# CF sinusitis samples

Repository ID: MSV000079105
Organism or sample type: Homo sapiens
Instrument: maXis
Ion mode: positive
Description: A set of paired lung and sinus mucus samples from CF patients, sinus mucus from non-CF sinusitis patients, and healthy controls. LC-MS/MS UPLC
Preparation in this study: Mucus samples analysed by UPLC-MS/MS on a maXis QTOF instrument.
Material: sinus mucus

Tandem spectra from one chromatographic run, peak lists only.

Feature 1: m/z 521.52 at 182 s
507.51|100.0
416.21|98.0
451.49|90.7
442.99|80.1
372.70|79.5
476.81|57.6
447.17|55.6
391.23|52.3
306.20|47.7
395.48|45.7

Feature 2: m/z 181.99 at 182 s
116.93|100.0
142.98|90.4
120.96|81.5
124.97|76.4
122.95|71.3
176.98|62.4
140.96|61.1
134.94|54.2
101.95|51.0
169.95|49.0

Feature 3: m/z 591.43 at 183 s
591.43|100.0
158.12|58.3
116.11|31.5
159.12|14.0
116.07|10.5
186.15|10.3
573.42|10.1
430.20|8.1
434.84|7.2
574.42|7.2

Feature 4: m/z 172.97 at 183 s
156.96|100.0
116.93|61.8
134.95|61.2
134.98|57.4
88.96|56.8
135.94|55.2
144.49|47.5
106.96|37.7
172.97|37.7
143.48|36.6

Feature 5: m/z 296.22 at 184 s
116.07|100.0
278.91|99.5
186.93|76.9
136.07|61.3
158.12|56.4
238.19|51.6
214.91|51.1
213.89|44.6
99.08|40.9
257.04|39.8

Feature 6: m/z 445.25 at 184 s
114.09|100.0
147.11|97.4
185.17|66.3
436.75|63.7
255.14|56.8
227.18|47.9
437.24|47.9
363.21|44.2
129.10|43.2
369.69|38.9

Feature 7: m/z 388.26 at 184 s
352.87|100.0
354.89|88.4
314.85|84.8
340.37|79.4
308.20|73.2
290.35|72.3
334.86|71.4
302.87|70.6
328.89|70.6
162.10|67.9

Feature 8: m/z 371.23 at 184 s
120.08|100.0
354.89|79.9
288.22|51.8
222.92|51.2
275.90|51.2
185.90|50.0
277.51|48.2
282.43|47.6
289.49|46.9
233.12|43.9

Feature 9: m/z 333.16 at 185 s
333.16|100.0
110.07|18.2
254.92|15.0
215.93|14.2
237.10|13.8
283.89|13.3
310.92|13.0
255.87|12.8
291.89|12.5
237.89|12.2

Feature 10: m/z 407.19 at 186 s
407.19|100.0
349.19|64.8
166.06|27.0
129.11|16.4
237.14|15.9
136.09|12.5
181.11|12.3
305.16|11.8
216.93|11.4
261.90|11.0

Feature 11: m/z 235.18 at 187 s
200.92|100.0
183.92|90.0
168.92|82.3
154.95|63.1
165.43|60.0
231.43|60.0
155.92|59.2
206.04|59.2
191.95|54.6
116.95|52.3

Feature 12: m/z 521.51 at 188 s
451.50|100.0
442.49|91.0
480.49|82.1
498.50|74.5
332.03|58.6
507.51|58.6
508.01|57.9
375.08|55.9
367.31|53.1
401.84|52.4

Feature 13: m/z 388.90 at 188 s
149.02|100.0
294.89|94.0
352.88|79.5
368.90|76.9
348.63|72.7
305.84|70.1
332.22|69.2
335.54|69.2
273.86|65.8
307.55|65.8

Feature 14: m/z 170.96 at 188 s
116.93|100.0
134.94|80.2
97.96|69.8
152.95|52.7
124.97|41.7
106.97|39.6
133.98|35.2
115.97|34.1
142.98|31.3
115.80|30.8

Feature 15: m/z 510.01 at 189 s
370.89|100.0
416.70|64.2
447.92|61.7
510.23|61.7
297.10|60.8
428.52|60.8
420.82|58.3
398.84|55.8
400.84|55.0
353.21|54.2

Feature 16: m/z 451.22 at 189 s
451.22|100.0
393.21|29.5
326.17|9.7
120.08|9.3
394.21|9.3
213.09|9.0
360.88|7.8
322.70|7.6
353.88|7.6
171.10|7.1

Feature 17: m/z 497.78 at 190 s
339.21|100.0
387.87|97.2
453.21|84.8
389.84|73.3
299.12|70.5
328.67|68.6
480.25|67.6
329.18|66.7
489.76|66.7
371.80|65.7

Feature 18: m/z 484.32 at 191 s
481.27|100.0
482.27|88.2
197.13|15.4
294.90|15.4
147.11|10.7
460.81|10.5
426.85|9.5
433.19|9.2
340.55|8.8
374.02|8.8

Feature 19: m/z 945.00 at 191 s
945.01|100.0
895.08|54.6
483.21|50.4
859.95|50.4
415.14|46.2
472.88|46.2
759.71|46.2
138.05|45.4
185.09|43.7
126.07|42.9

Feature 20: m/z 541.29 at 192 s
386.48|100.0
541.29|96.7
329.48|52.6
395.49|46.4
348.49|45.7
523.28|41.8
497.23|39.1
330.48|35.2
404.50|33.5
394.37|28.9

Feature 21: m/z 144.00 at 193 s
124.98|100.0
134.94|53.4
133.98|47.4
100.45|41.4
122.02|39.8
125.57|37.6
116.47|36.1
102.97|33.1
98.96|32.3
106.96|9.0

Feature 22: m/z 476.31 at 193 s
133.09|100.0
213.09|58.1
214.09|49.1
453.23|40.1
374.58|36.5
369.63|34.7
131.07|33.3
165.07|32.4
327.97|31.1
120.08|30.6

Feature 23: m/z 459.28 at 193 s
130.06|100.0
352.89|79.1
347.85|71.8
398.88|70.9
418.21|69.1
280.40|68.2
352.19|66.4
221.01|62.7
434.88|62.7
211.02|61.8

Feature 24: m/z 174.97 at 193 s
156.96|100.0
116.93|90.9
133.98|90.1
122.95|85.2
138.95|83.1
174.98|77.4
152.95|74.7
134.94|71.8
124.97|52.1
162.97|51.4

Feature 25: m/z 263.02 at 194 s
262.99|100.0
244.97|64.9
245.05|63.9
228.93|59.3
225.00|53.6
219.03|47.9
263.05|47.9
209.94|41.7
241.99|39.7
216.97|39.2

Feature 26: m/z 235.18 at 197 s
148.11|100.0
180.92|85.0
182.91|57.5
200.93|57.5
140.92|50.5
216.93|42.5
198.93|40.3
222.95|37.1
214.95|36.5
146.94|36.0

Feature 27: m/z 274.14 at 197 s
243.01|100.0
234.00|98.9
221.01|71.5
274.17|59.2
243.51|56.4
234.50|52.5
194.93|52.0
262.99|50.8
152.95|45.8
188.05|43.6

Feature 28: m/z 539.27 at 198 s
539.27|100.0
481.27|25.1
395.49|12.4
451.50|11.9
386.48|11.5
453.95|8.9
317.53|8.7
418.39|8.2
347.17|7.8
376.47|7.8

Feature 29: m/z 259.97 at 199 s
236.95|100.0
200.93|54.9
234.95|54.9
254.96|37.7
218.94|37.1
216.94|34.7
212.92|31.6
237.95|29.2
101.95|26.7
146.92|23.3

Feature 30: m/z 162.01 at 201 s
142.99|100.0
115.97|98.5
133.98|94.9
134.94|78.8
124.97|77.4
97.96|71.5
127.94|70.1
97.99|59.9
138.96|58.4
88.96|55.5
